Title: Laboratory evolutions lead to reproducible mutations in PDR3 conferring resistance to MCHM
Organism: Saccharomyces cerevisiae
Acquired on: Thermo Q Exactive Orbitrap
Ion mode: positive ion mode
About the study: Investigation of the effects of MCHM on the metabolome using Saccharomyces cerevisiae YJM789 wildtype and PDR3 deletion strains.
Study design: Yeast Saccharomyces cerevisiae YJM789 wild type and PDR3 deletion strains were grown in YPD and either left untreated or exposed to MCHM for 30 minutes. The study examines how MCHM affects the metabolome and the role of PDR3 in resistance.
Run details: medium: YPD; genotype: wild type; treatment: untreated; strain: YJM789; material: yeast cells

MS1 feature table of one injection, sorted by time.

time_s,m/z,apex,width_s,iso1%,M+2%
208,377.511,3.8e5,5,73,-
208,543.581,3.4e5,6,88,-
208,242.125,2.6e5,4,-,-
208,271.812,1.9e5,3,-,-
208,195.129,1.5e5,3,-,-
209,407.214,2.8e5,3,-,-
209,133.033,2.0e5,16,-,-
209,115.558,1.8e5,6,-,-
209,176.014,1.6e5,34,-,-
209,181.040,1.3e5,20,-,-
210,341.151,3.6e5,3,-,-
210,145.035,3.1e5,39,-,-
210,213.614,2.8e5,6,-,-
210,166.991,1.6e5,29,-,-
210,261.037,1.3e5,34,-,-
210,178.071,1.2e5,39,-,-
210,115.016,1.2e5,5,-,-
210,110.009,1.2e5,6,-,-
210,180.022,1.1e5,10,-,-
211,102.038,5.3e5,26,-,-
211,604.561,3.1e5,6,100,-
211,336.419,2.5e5,3,-,-
211,259.154,1.9e5,30,-,-
211,100.012,1.4e5,14,-,-
211,61.048,1.4e5,30,-,-
211,225.988,9.2e4,10,-,-
212,255.461,5.9e5,5,53,-
212,604.811,3.9e5,5,-,-
212,447.889,3.0e5,5,71,-
212,314.667,1.2e5,6,-,-
212,110.026,1.2e5,29,-,-
212,215.486,8.0e4,4,-,-
212,608.810,5.8e5,7,40,-
212,336.168,3.3e5,5,-,-
212,304.175,2.9e5,6,-,-
212,490.232,2.9e5,10,-,-
212,63.045,1.8e5,58,-,-
212,247.943,1.5e5,28,-,-
212,91.526,9.2e4,6,-,-
213,608.560,4.4e5,8,98,-
213,652.638,3.0e5,11,-,-
213,418.887,2.4e5,6,89,-
213,314.417,1.7e5,5,-,-
213,237.990,1.6e5,41,-,-
213,279.007,1.0e5,6,-,-
214,347.168,2.6e5,3,-,-
214,243.159,1.2e5,12,-,-
214,137.987,1.1e5,21,-,-
214,125.083,1.1e5,36,-,-
214,200.973,1.0e5,12,-,-
214,193.999,9.9e4,10,-,-
214,145.170,8.7e4,10,-,-
215,238.373,4.1e5,6,-,-
215,612.809,3.5e5,6,-,-
215,612.557,2.3e5,9,82,-
215,649.302,2.1e5,4,-,-
215,649.051,1.5e5,4,-,-
215,279.954,1.3e5,28,-,-
215,301.951,1.1e5,27,-,-
215,163.998,8.4e4,7,-,-
216,143.040,2.0e6,26,-,-
216,317.495,3.7e5,6,72,-
216,238.624,2.0e5,5,-,-
216,248.186,1.5e5,26,-,-
216,61.047,1.4e5,17,-,-
216,170.985,9.3e4,6,-,-
216,219.970,4.4e5,37,-,-
216,549.003,3.9e5,6,-,-
216,548.753,3.3e5,6,67,-
216,306.191,3.0e5,51,-,-
216,276.181,2.8e5,39,-,-
216,122.552,2.0e5,7,-,-
216,160.181,1.9e5,9,-,-
216,311.147,1.7e5,35,-,-
216,351.167,1.6e5,4,-,-
216,289.165,1.3e5,30,-,-
216,172.996,1.3e5,14,-,-
216,255.157,1.2e5,26,-,-
216,84.067,1.1e5,12,-,-
216,236.986,7.9e4,5,-,-
217,73.587,6.7e5,7,-,-
217,129.139,3.1e5,7,-,-
217,652.973,3.0e5,11,91,-
217,94.100,2.5e5,7,-,-
217,262.173,2.3e5,47,-,-
217,156.966,2.1e5,39,-,-
217,234.178,2.1e5,70,-,-
217,284.472,1.8e5,6,-,-
217,167.982,1.4e5,30,-,-
217,490.482,1.4e5,6,-,-
218,146.165,1.2e6,7,9,-
218,83.059,7.5e5,12,-,-
218,489.731,5.1e5,10,-,-
218,489.982,4.9e5,10,-,-
218,304.892,1.4e5,33,-,-
218,270.954,1.2e5,34,-,-
219,176.972,2.0e5,34,-,-
219,553.002,1.8e5,5,-,-
219,115.522,8.9e4,7,-,-
219,164.995,7.9e4,6,-,-
220,369.926,8.8e5,7,28,-
220,91.024,7.8e5,14,-,-
220,370.177,6.3e5,7,-,-
220,492.900,3.3e5,7,84,-
220,192.004,2.8e5,29,-,-
220,281.136,1.3e5,36,-,-
220,160.061,8.9e4,6,-,-
220,115.076,5.5e5,144,-,-
220,285.457,3.3e5,30,-,-
220,413.964,2.2e5,12,-,-
220,414.215,1.8e5,10,-,-
220,205.025,1.5e5,37,-,-
220,285.149,1.3e5,5,-,-
221,373.925,2.1e6,9,32,-
221,374.176,1.7e6,9,-,-
221,498.231,8.2e5,9,72,-
221,210.933,4.1e5,34,-,-
221,139.982,3.0e5,34,-,-
221,374.677,2.2e5,12,-,-
221,383.412,1.1e5,7,-,-
221,412.951,1.1e5,7,-,-
221,174.088,1.0e5,11,-,-
222,278.196,2.4e5,39,-,-
222,670.535,1.6e5,4,-,-
222,304.175,1.5e5,9,-,-
222,746.841,1.2e5,6,-,-
223,198.491,1.2e5,13,-,-
223,118.047,9.6e4,8,-,-
224,236.126,4.3e5,6,34,-
224,102.031,3.0e5,14,-,-
224,243.159,1.1e5,21,-,-
224,339.035,9.5e4,18,-,-
224,130.008,5.1e5,49,-,-
224,378.175,3.1e5,10,-,-
224,503.563,2.1e5,7,-,-
224,209.999,1.1e5,26,-,-
224,83.083,8.7e4,11,-,-
225,377.924,4.7e5,10,38,-
225,172.997,1.5e5,17,-,-
225,299.913,1.0e5,12,-,-
225,499.233,9.5e4,6,-,-
225,330.562,9.1e4,6,-,-
225,425.456,8.6e4,4,-,-
225,111.036,7.3e4,6,-,-
226,264.944,2.9e5,29,-,-
226,211.128,1.8e5,5,-,-
226,75.056,9.1e4,36,-,-
226,292.285,7.9e4,5,-,-
226,183.982,7.7e4,9,-,-
227,261.170,1.5e6,95,-,-
227,162.998,9.7e5,36,-,-
227,171.035,7.7e5,44,-,-
227,94.547,4.8e5,14,-,-
227,273.949,4.8e5,31,-,-
227,130.967,3.4e5,30,-,-
227,328.195,2.8e5,8,71,-
227,246.649,2.5e5,6,-,-
227,283.152,2.4e5,34,-,-
227,170.041,1.7e5,36,-,-
227,190.999,1.6e5,30,-,-
227,193.989,1.4e5,33,-,-
227,172.989,1.2e5,13,-,-
227,144.043,1.1e5,19,-,-
227,279.007,1.1e5,18,-,-
227,122.097,9.4e4,10,-,-
227,176.084,8.7e4,6,-,-
227,170.575,8.4e4,12,-,-
227,125.001,7.8e4,6,-,-
228,190.993,6.4e5,50,-,-
228,213.149,5.1e5,51,-,-
228,82.023,4.2e5,13,-,-
228,162.046,3.6e5,33,-,-
228,246.398,3.0e5,7,-,-
228,117.025,1.7e5,10,-,-
228,237.981,1.6e5,31,-,-
228,294.462,1.3e5,29,-,-
228,122.082,1.2e5,39,-,-
228,162.002,1.2e5,26,-,-
228,167.999,1.7e6,11,-,-
228,90.009,3.3e5,16,-,-
228,140.951,3.0e5,12,-,-
228,168.999,1.9e5,11,-,-
228,193.007,1.8e5,13,-,-
228,211.004,1.5e5,28,-,-
228,161.003,1.2e5,26,-,-
228,276.897,1.2e5,29,-,-
228,197.021,1.1e5,16,-,-
228,97.969,1.0e5,22,-,-
228,115.558,9.5e4,10,-,-
228,179.015,9.5e4,3,-,-
228,268.001,8.3e4,11,-,-
228,150.076,7.9e4,8,-,-
228,238.015,7.5e4,3,-,-
229,109.023,2.6e6,25,-,-
229,116.525,1.3e6,11,-,-
229,125.530,1.3e6,10,-,-
229,137.038,5.8e5,10,-,-
229,197.993,5.2e5,61,-,-
229,181.978,4.4e5,11,-,-
229,126.972,2.9e5,11,-,-
